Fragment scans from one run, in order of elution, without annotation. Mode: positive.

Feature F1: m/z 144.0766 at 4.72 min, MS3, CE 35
83.0935 281
88.5495 307
89.1880 292
91.9091 299
144.0782 999

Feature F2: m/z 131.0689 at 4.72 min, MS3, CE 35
51.6555 437
55.7699 457
57.0453 559
124.4984 493
131.0687 999

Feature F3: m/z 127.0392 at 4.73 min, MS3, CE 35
52.0455 28
53.0387 139
55.0182 43
57.1072 27
77.5883 30
84.3054 29
96.8087 34
109.0291 85
127.0391 999

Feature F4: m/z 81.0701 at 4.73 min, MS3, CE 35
53.0389 999
60.6290 231
71.4174 191
79.0544 677
81.0702 684

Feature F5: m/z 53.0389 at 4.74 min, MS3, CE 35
51.0233 999
53.0388 851

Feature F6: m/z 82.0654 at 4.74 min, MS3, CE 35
55.0547 999
55.0877 589
67.9465 467
82.0654 882

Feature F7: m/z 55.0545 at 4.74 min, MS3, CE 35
52.2687 682
52.4933 699
52.9638 999

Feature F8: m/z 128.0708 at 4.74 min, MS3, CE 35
58.5952 919
88.2176 999

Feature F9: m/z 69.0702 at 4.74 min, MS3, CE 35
52.5138 823
54.3885 790
54.9320 727
55.8204 719
55.9138 878
57.4297 919
57.5613 824
58.9863 690
59.6023 833
60.7462 999
65.5010 834
65.9670 737

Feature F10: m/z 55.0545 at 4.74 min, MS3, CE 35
52.9626 865
53.3621 999

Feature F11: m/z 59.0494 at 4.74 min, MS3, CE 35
50.6347 704
51.3776 727
52.0361 999
53.4322 974
54.4549 667
56.0498 822
56.8718 852

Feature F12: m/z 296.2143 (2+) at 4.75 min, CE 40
55.0546 238
57.0339 119
57.0703 134
58.0654 437
59.0495 194
67.0546 261
69.0700 138
70.0655 199
72.0810 999
81.0703 164
83.0494 189
83.0859 87
84.0811 286
85.0290 75
85.0648 103
85.3437 73
86.0971 87
87.0441 80
88.0761 494
98.0966 973
100.0758 159
101.8945 81
111.0809 90
113.0600 147
116.0709 699
116.1080 124
123.1167 107
158.1178 461
178.2825 150
194.6513 70
202.0780 104
243.4577 91
278.3492 70

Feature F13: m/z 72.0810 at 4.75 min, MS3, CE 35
50.6795 716
50.8250 725
51.8363 705
53.2299 786
54.2400 655
54.4384 762
56.1542 999
56.1710 768
58.3924 614
59.8321 809
62.3272 672
63.4624 807
64.8265 782
68.5122 882
69.3227 735
70.4280 860

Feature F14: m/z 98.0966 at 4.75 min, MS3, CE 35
59.5630 999
61.1665 891
67.4907 963

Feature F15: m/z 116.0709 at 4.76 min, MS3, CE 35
50.7524 955
50.7889 747
52.6903 749
57.8908 697
60.3276 741
61.1253 740
64.3782 758
68.9017 689
70.0645 848
72.0810 696
75.3704 844
75.8801 759
76.1678 999
86.0116 787
89.1970 737
89.5282 849
89.5516 736
91.0523 836
98.5117 949
104.3133 935
105.0443 829
106.1929 752
106.4498 813

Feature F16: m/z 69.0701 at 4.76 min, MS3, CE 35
50.0282 844
50.8216 999
50.8818 959
53.8275 879
55.4620 759
56.6130 755
57.0695 830
60.0261 885
60.6320 872
61.7219 895
64.2380 691
66.0349 767
66.1535 706
66.4471 767

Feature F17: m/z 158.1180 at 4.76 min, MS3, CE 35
65.6917 681
148.1700 999

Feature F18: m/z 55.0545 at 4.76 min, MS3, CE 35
52.9064 805
53.0807 999
53.1236 879

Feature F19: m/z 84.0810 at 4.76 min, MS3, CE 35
55.0544 275
56.0496 770
84.0808 999

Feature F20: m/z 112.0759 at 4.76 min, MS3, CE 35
55.0547 165
56.0498 628
84.0809 999

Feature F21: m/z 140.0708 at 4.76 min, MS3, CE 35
82.4535 614
84.0804 999
86.3513 642

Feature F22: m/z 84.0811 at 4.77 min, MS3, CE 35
55.0546 60
56.0497 422
82.0653 58
84.0810 999

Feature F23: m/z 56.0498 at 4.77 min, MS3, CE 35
50.2747 716
50.7472 864
52.1440 751
53.8449 773
56.0497 999

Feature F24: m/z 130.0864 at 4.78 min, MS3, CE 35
53.3613 999

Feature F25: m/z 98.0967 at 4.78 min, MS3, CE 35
57.8860 148
70.0655 543
98.0966 999

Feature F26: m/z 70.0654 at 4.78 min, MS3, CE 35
52.5297 999
53.2286 774
55.4834 827
55.9554 838
60.3541 726
60.7190 747
61.6812 867
64.5705 881
64.5789 922
70.0656 825

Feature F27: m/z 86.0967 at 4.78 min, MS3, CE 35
84.1709 285
86.0967 999

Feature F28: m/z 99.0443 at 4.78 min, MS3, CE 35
91.1331 999

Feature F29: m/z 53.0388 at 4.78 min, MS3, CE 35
51.7044 999

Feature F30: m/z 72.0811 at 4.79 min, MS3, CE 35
55.0546 103
56.0498 128
57.0575 182
70.0652 196
72.0809 999

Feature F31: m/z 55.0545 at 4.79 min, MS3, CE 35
52.2432 999

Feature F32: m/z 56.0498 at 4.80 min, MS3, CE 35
56.0499 999

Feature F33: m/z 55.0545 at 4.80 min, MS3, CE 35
50.8950 984
51.7388 999

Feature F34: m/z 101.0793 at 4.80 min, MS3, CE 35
57.0537 935
101.0801 999

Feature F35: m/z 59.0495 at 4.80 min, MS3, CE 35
51.5172 749
53.1444 757
53.5847 824
54.4507 999

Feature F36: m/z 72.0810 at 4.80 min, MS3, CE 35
55.0544 999
57.0576 718

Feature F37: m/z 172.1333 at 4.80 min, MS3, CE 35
55.0544 999
59.0494 142
64.5531 134
72.0813 700
74.9947 115
101.0601 292
106.7239 104
148.1648 153
148.1887 114

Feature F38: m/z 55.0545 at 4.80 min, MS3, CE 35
51.1235 999

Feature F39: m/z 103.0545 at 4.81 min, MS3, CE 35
51.0229 40
59.1921 40
62.5186 40
64.4128 40
77.0388 999
95.0490 374
103.0543 676

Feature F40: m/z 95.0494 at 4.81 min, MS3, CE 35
64.6287 225
77.0386 999
95.0493 687

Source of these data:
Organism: Homo sapiens
Acquired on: Thermo Fusion Tribrid Orbitrap
Extract: 80% methanol with 0.1% formic acid
Material: feces
This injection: chromatography: Reversed phase; BEH C18 column (2.1 × 100 mm, 1.7 µm particle size; ); treatment: defined diet
Data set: Global profiling for human feces
